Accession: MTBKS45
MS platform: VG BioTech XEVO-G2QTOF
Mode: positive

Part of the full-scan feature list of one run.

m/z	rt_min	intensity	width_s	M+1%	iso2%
159.963	7.43	2.8e2	2	-	-
113.017	7.44	3.1e2	2	-	-
128.951	7.44	5.0e2	3	-	-
343.298	7.45	3.7e2	2	-	-
154.990	7.45	4.0e2	4	-	-
159.967	7.45	2.8e2	2	-	-
169.977	7.46	3.6e2	3	-	-
112.519	7.46	3.5e2	2	-	-
139.988	7.46	3.1e2	1	-	-
113.017	7.46	4.0e2	0	-	-
199.985	7.46	4.0e2	3	-	-
214.091	7.46	3.2e2	1	-	-
171.993	7.46	3.1e2	2	-	-
110.519	7.46	3.1e2	1	-	-
154.992	7.47	3.3e2	1	-	-
171.149	7.48	3.2e2	3	-	-
113.963	7.48	3.3e2	4	-	-
199.989	7.50	4.2e2	1	-	-
111.522	7.50	4.0e2	4	-	-
158.003	7.50	3.7e2	1	-	-
288.299	7.50	2.9e2	1	-	-
288.289	7.51	4.4e2	1	-	-
182.984	7.52	5.2e2	1	-	-
154.990	7.52	4.3e2	4	20	32
169.978	7.52	4.0e2	2	-	-
171.149	7.52	2.9e2	1	-	-
158.006	7.55	3.1e2	1	-	-
110.521	7.55	3.1e2	1	-	-
137.989	7.55	3.4e2	1	-	-
128.953	7.56	3.8e2	1	-	-
169.976	7.56	3.7e2	2	-	-
139.988	7.56	3.6e2	1	-	-
113.964	7.57	3.1e2	2	-	-
182.986	7.57	6.0e2	2	-	-
113.017	7.57	3.0e2	2	-	-
110.522	7.58	3.2e2	2	-	-
112.519	7.59	2.9e2	1	-	-
171.994	7.59	4.3e2	1	-	-
111.521	7.59	5.0e2	0	-	-
199.987	7.59	4.1e2	4	-	-
141.959	7.60	5.9e2	2	-	-
154.994	7.60	3.4e2	1	-	-
100.510	7.60	3.0e2	0	-	-
156.966	7.60	2.8e2	1	-	-
154.988	7.60	3.1e2	1	-	-
182.987	7.61	6.0e2	2	-	-
130.008	7.61	3.2e2	2	-	-
184.988	7.63	5.3e2	2	-	-
169.979	7.64	3.3e2	1	-	-
111.521	7.64	4.6e2	3	-	-
158.003	7.64	3.8e2	2	-	-
113.964	7.64	4.0e2	1	-	-
154.991	7.65	4.1e2	2	-	-
182.989	7.65	4.0e2	1	-	-
228.268	7.66	4.2e2	2	-	-
171.993	7.66	4.7e2	2	-	-
137.987	7.66	3.2e2	1	-	-
171.153	7.66	3.2e2	1	-	-
288.288	7.67	3.6e2	4	-	-
159.962	7.67	3.4e2	1	-	-
110.522	7.67	3.4e2	1	-	-
184.985	7.67	5.7e2	9	-	-
169.977	7.67	3.0e2	1	-	-
169.979	7.67	2.9e2	1	-	-
139.988	7.68	2.9e2	1	-	-
112.519	7.68	3.5e2	2	-	-
111.520	7.68	4.0e2	3	-	-
137.989	7.69	3.4e2	2	-	-
128.949	7.70	4.5e2	1	-	-
113.016	7.70	3.3e2	1	-	-
171.997	7.70	2.7e2	1	-	-
186.981	7.70	3.7e2	1	-	-
128.953	7.70	3.5e2	1	-	-
171.150	7.71	3.7e2	1	-	-
158.001	7.71	3.0e2	2	-	-
141.959	7.72	5.2e2	2	-	-
169.975	7.74	3.8e2	1	-	-
128.952	7.74	2.9e2	2	-	-
199.989	7.74	3.5e2	2	-	-
154.991	7.74	4.2e2	2	-	-
113.016	7.75	3.0e2	1	-	-
184.982	7.75	4.4e2	1	-	-
171.150	7.76	3.1e2	1	-	-
128.950	7.76	4.7e2	2	-	-
149.023	7.77	6.4e2	2	-	-
110.521	7.77	2.9e2	2	-	-
177.055	7.77	5.6e2	5	-	-
141.959	7.77	4.6e2	7	-	-
169.977	7.77	3.5e2	2	-	-
199.988	7.78	3.8e2	4	-	-
352.261	7.78	2.9e2	0	-	-
137.987	7.79	3.5e2	1	-	-
184.987	7.79	6.8e2	2	-	-
352.251	7.79	3.3e2	2	-	-
177.057	7.79	2.9e2	1	-	-
154.990	7.80	4.5e2	0	-	-
159.966	7.80	3.4e2	1	-	-
112.520	7.80	3.4e2	3	-	-
171.993	7.80	2.9e2	1	-	-
182.985	7.81	6.6e2	3	-	-
